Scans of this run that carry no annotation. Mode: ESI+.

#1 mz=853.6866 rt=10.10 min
381.2971,12.8
495.3805,100.0
496.3830,33.7
497.3885,8.1

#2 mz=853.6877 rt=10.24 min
381.2971,29.2
382.3004,7.8
495.3817,100.0
496.3846,31.0
497.3868,4.5

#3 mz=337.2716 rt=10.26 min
335.2633,11.8
337.2713,100.0

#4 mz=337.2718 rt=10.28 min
335.2509,11.0
337.2712,100.0

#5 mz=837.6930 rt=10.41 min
365.3022,100.0
366.3049,33.5
495.3800,33.7
496.3838,14.5

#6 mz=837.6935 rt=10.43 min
365.3030,100.0
366.3051,18.8
495.3807,36.3
496.3836,12.4

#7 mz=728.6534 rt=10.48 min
98.9836,6.8
109.1005,6.4
135.0841,6.4
165.0924,5.5
184.0727,100.0
207.1009,21.4
256.2638,16.2
257.2646,6.2
385.2438,9.8
386.2448,4.0
419.3164,5.5
473.3983,28.1
474.4046,9.5
726.5591,11.3

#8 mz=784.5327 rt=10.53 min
184.0724,78.4
185.0734,9.3
252.2666,8.7
270.2808,6.9
312.2911,11.4
524.5045,100.0
524.5659,9.8
525.5037,46.8
526.5069,12.2
780.5583,11.1
781.5599,7.9
782.5517,8.9
784.5314,11.0

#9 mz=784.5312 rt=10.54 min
123.1141,4.6
184.0711,60.5
185.0786,8.1
207.0991,6.2
254.2572,7.2
270.2793,9.1
294.2857,7.4
297.2819,5.6
310.1384,7.1
312.2891,23.4
473.4015,7.6
495.3665,5.1
506.4946,6.5
507.4992,5.1
524.5045,100.0
525.5067,31.6
526.5114,22.9
781.5583,11.5

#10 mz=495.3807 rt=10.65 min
165.0956,5.1
207.1033,7.4
242.2784,5.2
270.3195,6.3
475.4052,7.4
476.4079,4.4
492.3725,5.6
495.3819,100.0

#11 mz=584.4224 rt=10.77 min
271.1462,5.4
286.1330,7.7
299.1389,100.0
300.1411,18.1
301.1540,11.7
504.3568,4.2
584.4183,5.6

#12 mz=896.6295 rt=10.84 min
264.2684,13.1
272.2585,5.0
282.2787,31.3
283.2823,6.5
300.2883,13.0
536.5013,10.7
554.5132,30.3
555.5162,12.0
556.5184,4.1
572.5240,100.0
573.5283,31.6
574.5303,5.5

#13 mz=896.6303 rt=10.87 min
264.2690,12.7
282.2787,28.1
283.2801,6.4
300.2876,11.6
314.2643,5.6
318.3004,4.7
519.4917,4.2
536.5029,12.1
537.5006,7.0
554.5119,32.2
555.5187,11.7
556.5124,5.7
572.5232,100.0
573.5277,37.5
574.5302,9.3
734.5911,4.7
896.6307,10.1

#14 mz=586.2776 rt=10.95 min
109.1011,5.6
286.1312,8.9
288.1472,5.0
299.1391,100.0
300.1422,19.6
301.1550,69.6
302.1581,11.6
557.4951,6.1
584.2612,6.7
586.2781,14.0

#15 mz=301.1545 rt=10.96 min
247.2446,6.7
298.3105,21.9
299.1376,9.0
299.3119,100.0
301.1564,17.4

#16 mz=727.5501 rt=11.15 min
123.1155,5.7
125.0012,9.1
184.0728,100.0
213.1616,5.3
319.2404,8.5
322.3474,7.5
337.2670,15.1
338.2747,9.0
355.2614,7.5
391.2895,5.5
413.2666,21.6
414.2724,7.0
673.5164,5.5
691.5237,10.5
692.5269,5.5
693.5284,7.3
709.5430,9.0
725.5259,5.3

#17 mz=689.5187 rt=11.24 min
121.0984,5.2
184.0756,4.6
200.1215,5.3
203.1306,6.7
261.1710,8.3
282.2796,16.0
285.2409,7.3
325.2794,5.6
333.0702,5.1
355.2687,8.1
356.2662,10.9
549.4829,16.1
550.4792,5.4
551.4916,7.3
597.4735,7.1
687.5183,16.5
689.5166,100.0

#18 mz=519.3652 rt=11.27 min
270.3152,26.8
471.3801,29.2
480.5182,14.8
489.4012,13.4
517.4145,15.8
517.4850,20.4
519.3635,100.0

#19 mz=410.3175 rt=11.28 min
135.0819,10.9
147.0794,9.6
147.1138,9.5
149.1312,13.6
150.0670,14.2
151.0743,78.8
152.0802,16.9
175.0710,8.5
177.0896,13.0
189.0912,17.5
191.1057,29.7
191.1803,9.2
192.1065,11.0
203.1057,11.0
205.1218,9.7
206.1284,9.1
247.2394,9.0
410.3156,100.0

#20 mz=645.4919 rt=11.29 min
133.0988,5.7
135.1107,6.0
252.2695,15.4
262.2546,5.2
263.2536,5.3
264.2680,100.0
265.2693,11.2
282.2808,16.6
612.6112,10.1
613.6410,5.6
628.6011,13.4
629.6047,10.4
630.6187,48.1
631.6241,13.3
642.4929,5.5
643.4677,4.8
643.5261,4.9
645.4919,69.1

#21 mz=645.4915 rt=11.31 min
252.2688,13.4
262.2546,9.0
264.2684,100.0
265.2706,11.2
282.2775,14.2
283.2829,5.2
612.6049,7.3
625.5106,4.3
628.6059,8.6
629.5936,9.8
630.6178,44.7
630.7182,4.8
631.6201,12.9
643.4767,7.9
643.5312,5.8
645.4919,43.1

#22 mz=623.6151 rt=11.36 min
252.2693,14.7
264.2682,100.0
265.2719,17.5
282.2775,14.1
586.5878,10.2
604.6019,68.5
605.6040,27.8
606.6110,8.2
622.0286,20.0

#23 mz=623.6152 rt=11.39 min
236.2370,5.5
252.2676,9.0
264.2687,100.0
265.2716,20.8
282.2786,13.0
586.5894,5.2
604.6020,62.1
605.6053,26.5
606.6090,4.8
622.0294,28.7

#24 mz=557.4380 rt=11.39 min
121.1011,8.5
242.2872,8.7
277.2120,8.0
555.3931,5.4
555.5685,5.1
557.4366,100.0

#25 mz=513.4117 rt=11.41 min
245.2232,4.4
246.2341,2.6
263.2340,5.4
510.5623,8.8
511.3729,2.5
511.5648,5.0
513.4125,100.0

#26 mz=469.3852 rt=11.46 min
233.2318,4.5
238.2557,11.5
250.2520,100.0
251.2560,33.7
252.2588,6.3
264.2646,5.3
268.2629,15.7
420.4134,7.5
432.4214,7.9
433.4141,5.0
450.4287,42.0
451.4342,10.6
451.5036,5.3
466.5326,7.5
467.5336,6.6
469.3866,12.3

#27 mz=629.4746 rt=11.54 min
135.1175,5.7
242.2815,6.5
264.2660,8.5
274.0902,7.1
281.2535,3.8
282.2811,5.4
297.2819,9.8
313.2722,3.8
337.2394,3.7
591.4965,10.0
592.5024,3.7
595.4835,3.8
613.4878,7.7
615.4940,4.9
626.4612,7.9
627.3937,3.8
627.4934,23.7
629.4738,100.0

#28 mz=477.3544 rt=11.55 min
228.2299,6.8
475.4003,5.9
477.3546,100.0

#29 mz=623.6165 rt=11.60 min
236.2371,6.0
252.2683,10.3
264.2683,100.0
265.2715,24.2
282.2782,17.2
586.5934,9.9
587.5934,4.7
604.6014,60.7
605.6057,27.0
606.6055,7.3
622.0291,12.4

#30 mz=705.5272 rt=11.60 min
184.0737,23.9
210.0874,6.5
339.2853,7.0
411.2686,6.4
517.4248,6.4
703.5124,13.6
703.5597,9.2
705.5255,100.0

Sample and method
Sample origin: Homo sapiens
MS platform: maXis
Study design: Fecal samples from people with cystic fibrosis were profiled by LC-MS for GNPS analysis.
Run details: material: feces; clinical group: cystic fibrosis
Title: CF Fecal study
